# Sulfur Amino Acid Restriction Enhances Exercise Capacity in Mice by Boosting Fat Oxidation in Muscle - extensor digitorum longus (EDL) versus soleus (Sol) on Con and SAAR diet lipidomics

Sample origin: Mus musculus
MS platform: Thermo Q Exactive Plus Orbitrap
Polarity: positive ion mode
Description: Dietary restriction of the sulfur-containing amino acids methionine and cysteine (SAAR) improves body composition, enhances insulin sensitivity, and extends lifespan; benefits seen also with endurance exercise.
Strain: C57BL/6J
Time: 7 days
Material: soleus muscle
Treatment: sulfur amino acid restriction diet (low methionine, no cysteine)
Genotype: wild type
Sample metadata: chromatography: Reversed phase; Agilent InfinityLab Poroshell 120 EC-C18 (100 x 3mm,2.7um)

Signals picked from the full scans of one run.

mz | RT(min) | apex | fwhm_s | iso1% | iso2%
510.290 | 5.88 | 1.3e7 | 27 | 28 | -
584.327 | 5.88 | 6.8e6 | 49 | 29 | 5
492.316 | 5.88 | 3.9e6 | 50 | 27 | -
436.253 | 5.97 | 2.2e7 | 27 | 21 | 3
518.332 | 5.97 | 3.9e6 | 50 | 28 | -
522.290 | 6.04 | 3.7e6 | 46 | - | -
556.295 | 6.09 | 3.9e6 | 18 | 19 | -
448.253 | 6.09 | 3.5e6 | 49 | 25 | -
748.394 | 6.14 | 1.5e7 | 15 | 36 | 8
434.274 | 6.14 | 1.4e7 | 12 | 23 | -
605.277 | 6.14 | 9.0e6 | 17 | 29 | 6
608.363 | 6.14 | 7.9e6 | 21 | 33 | -
406.242 | 6.14 | 5.4e6 | 12 | 17 | -
679.313 | 6.14 | 4.8e6 | 17 | 31 | -
482.259 | 6.14 | 4.5e6 | 22 | 20 | -
682.399 | 6.14 | 3.6e6 | 22 | 39 | -
568.332 | 6.14 | 3.4e6 | 46 | 28 | -
600.322 | 6.16 | 6.5e7 | 17 | 31 | 6
378.211 | 6.16 | 5.2e7 | 12 | 19 | 2
674.358 | 6.16 | 3.2e7 | 15 | 31 | 7
531.240 | 6.16 | 1.1e7 | 19 | 25 | -
315.158 | 6.16 | 8.3e6 | 14 | 22 | -
460.289 | 6.16 | 7.3e6 | 14 | 27 | -
554.316 | 6.16 | 6.4e6 | 21 | 27 | -
822.431 | 6.16 | 6.2e6 | 14 | 37 | 9
582.347 | 6.16 | 5.8e6 | 22 | 28 | -
448.290 | 6.16 | 4.8e6 | 12 | 24 | -
408.222 | 6.16 | 4.3e6 | 25 | - | -
418.243 | 6.16 | 3.9e6 | 46 | - | -
524.306 | 6.16 | 3.5e6 | 45 | 24 | -
526.285 | 6.18 | 9.7e7 | 19 | 27 | 5
362.216 | 6.23 | 3.1e7 | 26 | 19 | -
732.400 | 6.25 | 4.8e6 | 19 | 37 | -
418.279 | 6.27 | 6.3e6 | 33 | 24 | -
658.364 | 6.27 | 6.0e6 | 36 | 32 | -
390.247 | 6.27 | 3.8e6 | 35 | 19 | -
313.179 | 6.30 | 1.1e7 | 12 | 20 | -
331.190 | 6.30 | 5.1e6 | 12 | 23 | -
444.295 | 6.30 | 4.2e6 | 38 | 24 | -
452.248 | 6.32 | 1.4e8 | 21 | 23 | 4
508.311 | 6.32 | 1.1e7 | 25 | 25 | 4
457.203 | 6.32 | 7.8e6 | 19 | 21 | -
368.242 | 6.32 | 3.6e6 | 13 | 20 | -
534.326 | 6.34 | 1.0e7 | 24 | 30 | 4
480.280 | 6.34 | 1.0e7 | 22 | 23 | -
522.327 | 6.34 | 3.9e6 | 28 | 23 | -
515.246 | 6.34 | 3.4e6 | 22 | 24 | -
494.295 | 6.34 | 3.3e6 | 67 | 23 | -
592.368 | 6.37 | 3.3e6 | 50 | 31 | -
508.275 | 6.41 | 5.9e6 | 29 | 23 | -
656.348 | 6.41 | 3.9e6 | 36 | 29 | -
347.185 | 6.44 | 9.9e6 | 11 | 20 | -
438.269 | 6.48 | 3.4e6 | 22 | 20 | -
862.463 | 6.53 | 3.4e6 | 18 | 43 | -
432.259 | 6.55 | 3.8e6 | 24 | 20 | -
788.427 | 6.58 | 5.9e6 | 20 | 37 | -
386.253 | 6.60 | 3.8e6 | 26 | 18 | -
378.212 | 6.62 | 1.3e8 | 20 | 19 | 2
460.290 | 6.62 | 9.9e6 | 22 | 23 | -
406.243 | 6.62 | 9.8e6 | 20 | 19 | -
714.390 | 6.62 | 9.4e6 | 21 | 33 | -
263.081 | 6.62 | 8.2e6 | 11 | 17 | -
383.167 | 6.62 | 5.5e6 | 18 | 17 | -
624.359 | 6.62 | 4.7e6 | 43 | 29 | -
698.395 | 6.62 | 4.0e6 | 39 | - | -
582.312 | 6.67 | 5.1e6 | 49 | 29 | -
434.238 | 6.69 | 4.0e6 | 38 | 20 | -
334.185 | 6.72 | 3.3e6 | 10 | - | -
288.289 | 6.74 | 1.3e7 | 22 | 17 | -
640.354 | 6.74 | 1.1e7 | 21 | 34 | -
550.322 | 6.76 | 4.4e6 | 50 | 30 | -
313.237 | 6.79 | 3.9e6 | 10 | 22 | -
362.217 | 6.79 | 3.6e6 | 13 | - | -
434.274 | 6.81 | 9.4e6 | 11 | 22 | 31
448.290 | 6.81 | 4.7e6 | 11 | 20 | -
311.185 | 6.83 | 1.1e7 | 11 | 18 | -
476.285 | 6.88 | 6.6e6 | 24 | 24 | -
273.148 | 6.88 | 6.1e6 | 10 | 19 | -
402.248 | 6.88 | 5.6e6 | 20 | 19 | -
368.279 | 6.90 | 3.9e6 | 10 | 22 | -
344.279 | 6.93 | 8.2e6 | 8 | 19 | -
566.317 | 6.95 | 1.3e7 | 20 | 30 | 5
304.299 | 6.95 | 5.2e6 | 10 | 22 | -
404.264 | 6.97 | 3.3e6 | 21 | 17 | -
295.226 | 7.02 | 6.9e6 | 18 | 18 | -
337.104 | 7.02 | 3.5e6 | 8 | 19 | -
343.295 | 7.13 | 6.7e6 | 10 | 19 | -
358.201 | 7.13 | 5.4e6 | 24 | 23 | -
277.180 | 7.16 | 5.8e8 | 10 | 18 | 2
299.161 | 7.16 | 3.6e7 | 10 | 16 | -
370.294 | 7.16 | 3.0e7 | 8 | 22 | 2
295.190 | 7.16 | 1.3e7 | 10 | 23 | -
279.230 | 7.16 | 1.2e7 | 11 | 18 | -
337.236 | 7.16 | 1.1e7 | 11 | 22 | -
294.206 | 7.16 | 6.9e6 | 8 | 19 | -
575.334 | 7.16 | 4.4e6 | 7 | 44 | -
376.284 | 7.16 | 3.6e6 | 10 | 25 | -
297.242 | 7.18 | 1.0e7 | 10 | 18 | -
316.320 | 7.23 | 5.8e6 | 21 | 19 | -
287.164 | 7.23 | 3.4e6 | 10 | 23 | -
311.164 | 7.25 | 1.4e7 | 10 | 23 | -
492.280 | 7.25 | 1.1e7 | 21 | 24 | 3
414.321 | 7.27 | 3.3e6 | 14 | 23 | -
396.310 | 7.34 | 1.5e7 | 10 | 25 | 2
418.258 | 7.34 | 5.8e6 | 15 | 25 | -
293.247 | 7.34 | 3.3e6 | 17 | 22 | -
261.184 | 7.37 | 1.0e7 | 13 | 18 | -
321.242 | 7.37 | 9.7e6 | 14 | 23 | -
265.179 | 7.37 | 8.2e6 | 10 | 17 | -
332.331 | 7.37 | 6.7e6 | 8 | 24 | -
289.216 | 7.37 | 3.6e6 | 75 | 22 | -
319.226 | 7.39 | 4.3e7 | 13 | 22 | 2
359.219 | 7.39 | 8.3e6 | 13 | 20 | -
436.342 | 7.39 | 5.2e6 | 11 | 26 | -
355.284 | 7.41 | 6.4e6 | 10 | 20 | -
372.310 | 7.44 | 4.1e7 | 10 | 23 | 2
294.205 | 7.48 | 6.1e6 | 8 | 17 | -
354.263 | 7.48 | 4.2e6 | 10 | 17 | -
258.279 | 7.50 | 5.3e6 | 11 | 17 | -
293.174 | 7.53 | 9.2e7 | 10 | 19 | 1
478.316 | 7.53 | 6.9e6 | 11 | 29 | -
275.164 | 7.53 | 3.6e6 | 10 | 19 | -
422.326 | 7.55 | 8.4e6 | 11 | 26 | -
392.279 | 7.55 | 3.9e6 | 8 | 21 | -
664.462 | 7.55 | 3.6e6 | 8 | 40 | -
416.336 | 7.57 | 4.2e6 | 10 | 23 | -
299.161 | 7.60 | 7.8e6 | 11 | 19 | -
620.436 | 7.60 | 3.8e6 | 10 | 32 | -
398.326 | 7.62 | 7.7e7 | 10 | 25 | 3
277.179 | 7.62 | 4.2e7 | 10 | 19 | 1
269.247 | 7.64 | 1.4e7 | 8 | 19 | -
284.331 | 7.64 | 3.5e6 | 11 | 19 | -
337.273 | 7.67 | 5.8e6 | 14 | 23 | -
365.135 | 7.69 | 1.2e7 | 8 | 22 | -
317.210 | 7.69 | 1.0e7 | 18 | 21 | -
301.216 | 7.74 | 7.3e6 | 18 | 21 | -
291.231 | 7.74 | 5.4e6 | 15 | 19 | -
442.352 | 7.78 | 7.1e6 | 10 | 26 | -
315.195 | 7.81 | 1.7e8 | 10 | 22 | 2
303.231 | 7.81 | 1.1e7 | 15 | 23 | -
337.177 | 7.81 | 1.0e7 | 8 | 22 | -
651.365 | 7.81 | 4.9e6 | 7 | 43 | -
629.383 | 7.81 | 4.2e6 | 7 | 47 | -
339.289 | 7.83 | 1.8e7 | 10 | 21 | 2
321.278 | 7.83 | 5.2e6 | 11 | 20 | -
424.341 | 7.85 | 1.2e8 | 8 | 28 | 4
329.210 | 7.85 | 9.9e6 | 10 | 23 | -
313.216 | 7.85 | 3.7e6 | 8 | 20 | -
399.250 | 7.88 | 2.6e7 | 10 | 20 | 2
472.341 | 7.88 | 6.5e6 | 10 | 23 | -
448.341 | 7.88 | 5.7e6 | 10 | 27 | -
494.324 | 7.88 | 3.4e6 | 10 | 26 | -
486.355 | 7.90 | 3.9e6 | 8 | 26 | -
361.221 | 7.92 | 1.2e7 | 10 | 19 | -
383.203 | 7.92 | 7.5e6 | 8 | 18 | -
259.154 | 7.92 | 3.5e6 | 7 | 14 | -
335.125 | 7.95 | 1.3e7 | 8 | 21 | -
313.143 | 7.95 | 6.7e6 | 8 | 19 | -
412.247 | 7.95 | 3.9e6 | 8 | 25 | -
639.365 | 7.97 | 3.8e6 | 7 | 46 | -
287.236 | 7.99 | 6.9e7 | 10 | 22 | 2
269.226 | 7.99 | 8.6e6 | 10 | 25 | -
590.425 | 7.99 | 3.3e6 | 13 | 30 | -
305.247 | 8.01 | 1.3e8 | 10 | 22 | 2
327.229 | 8.01 | 1.3e7 | 10 | 21 | 2
544.339 | 8.01 | 6.2e6 | 15 | 26 | 5
631.469 | 8.01 | 4.6e6 | 8 | 38 | 11
614.483 | 8.01 | 4.2e6 | 13 | 33 | -
400.341 | 8.04 | 1.6e8 | 11 | 25 | 3
568.339 | 8.04 | 2.1e7 | 10 | 32 | 6
397.331 | 8.04 | 4.0e6 | 11 | 23 | -
319.226 | 8.08 | 1.8e7 | 10 | 21 | 2
546.399 | 8.08 | 3.5e6 | 11 | 28 | -
341.304 | 8.11 | 4.2e6 | 10 | 24 | -
463.356 | 8.13 | 5.5e7 | 8 | 27 | 4
520.339 | 8.13 | 2.2e7 | 17 | 29 | 4
485.338 | 8.13 | 4.0e6 | 10 | 33 | -
526.292 | 8.15 | 8.1e6 | 10 | 32 | 5
672.525 | 8.15 | 3.8e6 | 10 | 37 | 9
299.200 | 8.20 | 5.5e6 | 19 | 22 | -
329.210 | 8.20 | 4.9e6 | 17 | 28 | -
426.357 | 8.22 | 1.9e8 | 11 | 27 | 4
287.236 | 8.22 | 9.8e7 | 14 | 22 | 2
510.274 | 8.22 | 1.4e7 | 10 | 32 | 6
269.226 | 8.22 | 1.0e7 | 13 | 21 | -
404.351 | 8.22 | 7.8e6 | 17 | 24 | -
392.351 | 8.22 | 5.1e6 | 15 | 25 | -
378.336 | 8.22 | 4.7e6 | 15 | 22 | -
350.305 | 8.22 | 4.4e6 | 15 | 25 | -
580.360 | 8.27 | 3.8e6 | 13 | 31 | -
315.195 | 8.27 | 3.7e6 | 11 | 21 | -
403.232 | 8.32 | 7.4e7 | 10 | 22 | 3
329.159 | 8.32 | 2.1e7 | 10 | 16 | -
425.214 | 8.32 | 1.3e7 | 10 | 22 | 2
361.221 | 8.32 | 1.1e7 | 10 | 21 | -
476.321 | 8.32 | 5.8e6 | 10 | 25 | 6
448.290 | 8.32 | 5.3e6 | 10 | 22 | -
490.337 | 8.32 | 4.5e6 | 10 | 26 | -
729.454 | 8.32 | 4.1e6 | 8 | 43 | 11
309.278 | 8.32 | 4.0e6 | 13 | 21 | -
273.096 | 8.32 | 3.9e6 | 10 | 13 | -
827.439 | 8.32 | 3.7e6 | 7 | 44 | 14
259.153 | 8.32 | 3.5e6 | 10 | 13 | -
502.336 | 8.34 | 9.0e6 | 10 | 28 | 5
496.339 | 8.36 | 1.8e8 | 8 | 28 | 5
518.321 | 8.36 | 1.4e7 | 8 | 27 | 4
468.389 | 8.39 | 3.7e6 | 10 | 25 | 43
379.320 | 8.39 | 3.5e6 | 17 | 25 | -
311.294 | 8.41 | 3.6e7 | 10 | 22 | 2
267.210 | 8.43 | 3.4e6 | 18 | 19 | -
331.190 | 8.46 | 3.7e6 | 10 | 24 | -
452.373 | 8.48 | 9.5e6 | 10 | 27 | 4
454.292 | 8.50 | 3.9e6 | 10 | 21 | -
424.362 | 8.50 | 3.4e6 | 10 | 19 | -
381.335 | 8.55 | 1.4e7 | 11 | 25 | 2
255.210 | 8.55 | 1.0e7 | 10 | 20 | -
522.355 | 8.57 | 2.3e7 | 11 | 29 | 5
341.304 | 8.57 | 7.3e6 | 31 | 21 | 2
301.216 | 8.62 | 2.6e7 | 15 | 22 | 2
283.205 | 8.62 | 3.7e6 | 15 | 21 | -
299.200 | 8.64 | 3.7e6 | 17 | - | -
289.252 | 8.67 | 1.6e7 | 17 | 21 | 2
307.262 | 8.69 | 2.2e7 | 20 | 23 | 2
293.247 | 8.69 | 3.7e6 | 24 | 20 | -
321.240 | 8.74 | 5.0e6 | 28 | - | -
281.190 | 8.78 | 5.0e6 | 10 | 22 | -
428.373 | 8.81 | 4.7e7 | 10 | 29 | 4
287.236 | 8.85 | 6.3e7 | 10 | 23 | 2
327.229 | 8.85 | 1.1e7 | 11 | 22 | -
269.226 | 8.85 | 9.9e6 | 10 | 20 | -
351.206 | 8.88 | 6.8e6 | 10 | 23 | -
281.247 | 8.90 | 3.8e6 | 21 | 17 | -
506.280 | 8.90 | 3.7e6 | 8 | 35 | 6
323.175 | 8.90 | 3.7e6 | 10 | 21 | -
454.389 | 8.97 | 1.2e7 | 10 | 29 | 4
273.221 | 8.97 | 6.3e6 | 17 | 20 | -
339.325 | 8.99 | 3.7e6 | 11 | 22 | -
257.226 | 9.14 | 4.1e6 | 13 | 21 | -
303.231 | 9.16 | 1.8e7 | 16 | 23 | 2
524.371 | 9.18 | 1.2e8 | 10 | 29 | 6
351.325 | 9.18 | 5.6e6 | 10 | 23 | -
546.352 | 9.21 | 1.0e7 | 10 | 31 | 5
353.340 | 9.30 | 3.9e7 | 10 | 25 | 3
269.099 | 9.32 | 5.1e6 | 10 | 17 | 4
299.200 | 9.32 | 3.3e6 | 11 | 21 | -
482.324 | 9.35 | 7.4e6 | 8 | 25 | 3
717.613 | 9.37 | 4.4e6 | 11 | 50 | 12
423.382 | 9.39 | 7.7e6 | 13 | 29 | 4
285.221 | 9.49 | 1.8e7 | 13 | 21 | 2
304.227 | 9.51 | 1.4e7 | 8 | 19 | 2
287.200 | 9.51 | 4.6e6 | 8 | 20 | -
674.462 | 9.51 | 4.6e6 | 8 | 41 | 9
309.182 | 9.53 | 1.3e7 | 8 | 21 | 2
256.263 | 9.53 | 4.6e6 | 10 | 17 | -
313.216 | 9.56 | 2.1e7 | 10 | 23 | 2
335.198 | 9.56 | 5.0e6 | 8 | 22 | -
305.247 | 9.60 | 1.1e7 | 19 | 22 | 2
353.341 | 9.65 | 3.9e6 | 10 | 26 | -
287.236 | 9.72 | 1.5e7 | 21 | 22 | -
255.210 | 9.72 | 4.3e6 | 17 | 22 | -
321.240 | 9.74 | 3.3e6 | 10 | 20 | 7
259.242 | 9.79 | 6.5e6 | 10 | 20 | -
273.221 | 9.83 | 6.5e6 | 17 | 19 | -
320.258 | 9.86 | 5.1e6 | 15 | 22 | -
271.205 | 9.93 | 4.7e6 | 10 | 19 | -
325.213 | 9.97 | 5.7e6 | 15 | 22 | -
681.649 | 10.00 | 8.3e7 | 11 | 48 | 12
704.630 | 10.00 | 7.3e6 | 14 | 23 | 3
780.754 | 10.00 | 4.8e6 | 8 | 54 | -
768.754 | 10.00 | 4.0e6 | 8 | 54 | 14
326.304 | 10.04 | 4.3e6 | 10 | 23 | -
701.618 | 10.09 | 2.8e8 | 14 | 49 | 15
723.599 | 10.09 | 4.5e7 | 14 | 50 | 11
800.722 | 10.09 | 1.8e7 | 15 | 50 | 18
788.722 | 10.09 | 1.2e7 | 15 | 48 | 13
746.675 | 10.09 | 9.0e6 | 17 | 51 | 14
774.707 | 10.09 | 6.3e6 | 17 | 50 | 14
759.670 | 10.09 | 6.2e6 | 15 | 48 | 13
265.252 | 10.13 | 6.9e6 | 11 | 19 | -
404.294 | 10.18 | 4.2e6 | 8 | 30 | -
393.372 | 10.20 | 4.5e6 | 10 | 26 | -
395.387 | 10.30 | 2.9e7 | 10 | 27 | 3
459.265 | 10.30 | 5.7e6 | 8 | 28 | 4
412.414 | 10.30 | 5.6e6 | 10 | 26 | -
275.236 | 10.30 | 3.9e6 | 24 | 20 | -
332.294 | 10.30 | 3.4e6 | 8 | 24 | -
365.221 | 10.37 | 1.1e7 | 10 | 24 | 2
465.429 | 10.37 | 3.9e6 | 14 | 32 | 5
265.252 | 10.48 | 3.3e6 | 10 | 19 | -
284.294 | 10.58 | 5.5e6 | 10 | 21 | -
425.289 | 10.60 | 4.6e6 | 8 | 24 | 6
774.514 | 10.62 | 4.3e6 | 10 | 48 | 13
729.649 | 10.67 | 5.4e6 | 10 | 49 | 12
310.310 | 10.83 | 4.9e6 | 10 | 21 | -
474.313 | 10.86 | 1.3e7 | 8 | 31 | 5
381.297 | 10.86 | 6.1e6 | 8 | 21 | 11
496.294 | 10.88 | 5.9e6 | 7 | 29 | -
332.292 | 10.88 | 5.2e6 | 7 | 19 | -
723.600 | 10.90 | 3.4e7 | 11 | 50 | 12
401.340 | 10.90 | 6.1e6 | 10 | 27 | -
344.115 | 10.93 | 2.2e7 | 10 | 19 | 32
366.097 | 10.93 | 1.1e7 | 8 | 20 | 31
271.241 | 10.93 | 4.6e6 | 11 | 20 | -
838.558 | 10.97 | 5.3e6 | 14 | 52 | 15
529.344 | 11.14 | 7.4e6 | 8 | 35 | 6
354.336 | 11.16 | 1.1e7 | 8 | 23 | 2
338.341 | 11.25 | 1.3e7 | 10 | 25 | 2
435.419 | 11.25 | 3.7e6 | 11 | 30 | -
447.430 | 11.35 | 4.4e6 | 8 | 31 | 21
360.325 | 11.37 | 3.7e7 | 8 | 26 | 3
437.434 | 11.37 | 1.8e7 | 10 | 32 | 4
454.461 | 11.37 | 8.5e6 | 10 | 32 | 4
391.283 | 11.49 | 9.5e7 | 10 | 26 | 3
490.388 | 11.49 | 1.2e7 | 10 | 31 | 5
413.265 | 11.49 | 1.2e7 | 10 | 26 | 3
478.388 | 11.49 | 9.1e6 | 10 | 31 | 5
803.542 | 11.49 | 8.0e6 | 8 | 49 | 15
464.373 | 11.49 | 5.8e6 | 11 | 32 | 5
436.341 | 11.49 | 5.4e6 | 11 | 25 | 4
279.158 | 11.49 | 5.3e6 | 10 | 18 | -
798.586 | 11.49 | 3.4e6 | 8 | 53 | 14
371.315 | 11.58 | 8.8e6 | 8 | 24 | 2
379.237 | 11.60 | 7.8e6 | 10 | 25 | 2
338.186 | 11.67 | 7.6e6 | 10 | 21 | 2
338.341 | 11.89 | 1.2e8 | 11 | 24 | 3
675.675 | 11.89 | 1.5e7 | 8 | 47 | 10
439.250 | 11.89 | 6.8e6 | 13 | 21 | 10
390.278 | 11.89 | 4.2e6 | 11 | - | -
321.314 | 11.91 | 3.3e6 | 11 | 23 | -
642.629 | 11.98 | 3.7e6 | 11 | 48 | 11
360.323 | 12.03 | 7.9e7 | 8 | 24 | 3
331.157 | 12.03 | 4.7e6 | 10 | 13 | 10
413.265 | 12.05 | 1.0e7 | 10 | 25 | 2
866.590 | 12.05 | 6.2e6 | 11 | 57 | 15
888.571 | 12.05 | 4.9e6 | 8 | 53 | 15
553.262 | 12.05 | 3.6e6 | 8 | 31 | 12
723.600 | 12.07 | 4.3e7 | 11 | 50 | 12
848.579 | 12.07 | 4.2e6 | 11 | 51 | -
637.623 | 12.21 | 4.4e6 | 11 | 44 | 9
488.394 | 12.28 | 5.1e6 | 10 | 32 | 4
678.506 | 12.30 | 4.0e6 | 10 | 37 | 8
657.592 | 12.33 | 2.7e7 | 10 | 46 | 11
679.574 | 12.33 | 6.3e6 | 8 | 47 | 9
419.314 | 12.33 | 3.4e6 | 29 | 27 | -
366.372 | 12.35 | 1.7e7 | 8 | 26 | 3
441.372 | 12.35 | 3.3e6 | 56 | 35 | -
477.466 | 12.37 | 3.4e6 | 10 | 32 | -
388.356 | 12.44 | 5.5e7 | 10 | 28 | 3
701.559 | 12.44 | 5.6e6 | 13 | 38 | 9
487.461 | 12.44 | 5.6e6 | 10 | 33 | 5
461.446 | 12.44 | 5.0e6 | 10 | 34 | -
775.707 | 12.44 | 3.3e6 | 8 | 53 | 14
475.461 | 12.47 | 9.9e6 | 10 | 35 | -
479.481 | 12.47 | 9.2e6 | 10 | 34 | 6
496.508 | 12.47 | 7.9e6 | 10 | 36 | 6
800.722 | 12.54 | 4.1e6 | 39 | 50 | -
704.521 | 12.58 | 1.2e7 | 13 | 42 | 10
802.537 | 12.61 | 4.6e6 | 13 | 52 | 14
689.558 | 12.63 | 5.0e6 | 11 | 43 | 9
934.639 | 12.65 | 6.5e6 | 10 | 58 | 19
683.608 | 12.70 | 5.5e6 | 18 | 52 | -
719.568 | 12.72 | 6.4e6 | 10 | 44 | 8
766.558 | 12.75 | 1.0e7 | 10 | 44 | 11
577.518 | 12.75 | 7.6e6 | 10 | 41 | 7
749.531 | 12.75 | 3.3e6 | 10 | 48 | 12
698.454 | 12.77 | 4.2e6 | 10 | 47 | 10
788.722 | 12.79 | 3.6e6 | 43 | 52 | 14
928.589 | 12.86 | 4.0e6 | 11 | 54 | -
778.537 | 12.89 | 1.4e8 | 11 | 49 | -
904.589 | 12.89 | 9.4e6 | 11 | 51 | 15
800.518 | 12.89 | 6.1e6 | 11 | 50 | -
887.563 | 12.89 | 3.7e6 | 10 | 50 | 15
852.552 | 12.89 | 3.6e6 | 11 | 56 | 15
627.533 | 12.89 | 3.6e6 | 11 | 44 | 8
730.536 | 12.91 | 5.1e7 | 15 | 45 | 12
828.552 | 12.93 | 1.7e7 | 14 | 54 | 15
754.536 | 12.96 | 1.3e7 | 11 | 51 | 11
696.474 | 12.96 | 4.4e6 | 8 | 49 | 10
712.468 | 12.98 | 1.2e7 | 10 | 51 | 11
836.541 | 13.03 | 1.5e7 | 13 | 51 | 14
429.371 | 13.03 | 8.8e6 | 8 | 32 | 4
665.654 | 13.10 | 2.4e7 | 12 | 49 | 12
703.573 | 13.12 | 1.8e8 | 10 | 45 | 11
725.555 | 13.12 | 5.1e6 | 12 | 38 | 11
804.552 | 13.14 | 1.8e8 | 12 | 51 | 15
695.442 | 13.14 | 6.4e6 | 11 | 44 | 11
756.552 | 13.19 | 6.8e7 | 18 | 46 | 12
826.533 | 13.19 | 1.0e7 | 12 | 48 | 9
786.505 | 13.19 | 4.3e6 | 14 | 52 | 13
685.623 | 13.21 | 1.2e8 | 11 | 49 | 13
667.611 | 13.21 | 5.0e6 | 11 | 58 | 18
702.648 | 13.21 | 5.0e6 | 11 | 44 | 11
707.603 | 13.23 | 1.0e7 | 11 | 47 | 13
772.727 | 13.23 | 5.9e6 | 12 | 54 | 15
784.727 | 13.23 | 5.5e6 | 11 | 59 | -
758.711 | 13.23 | 3.3e6 | 12 | 61 | 16
531.407 | 13.26 | 1.5e7 | 10 | 34 | 5
728.518 | 13.26 | 8.5e6 | 8 | 40 | -
706.536 | 13.28 | 1.3e8 | 10 | 43 | 10
421.284 | 13.30 | 1.1e7 | 8 | 29 | 3
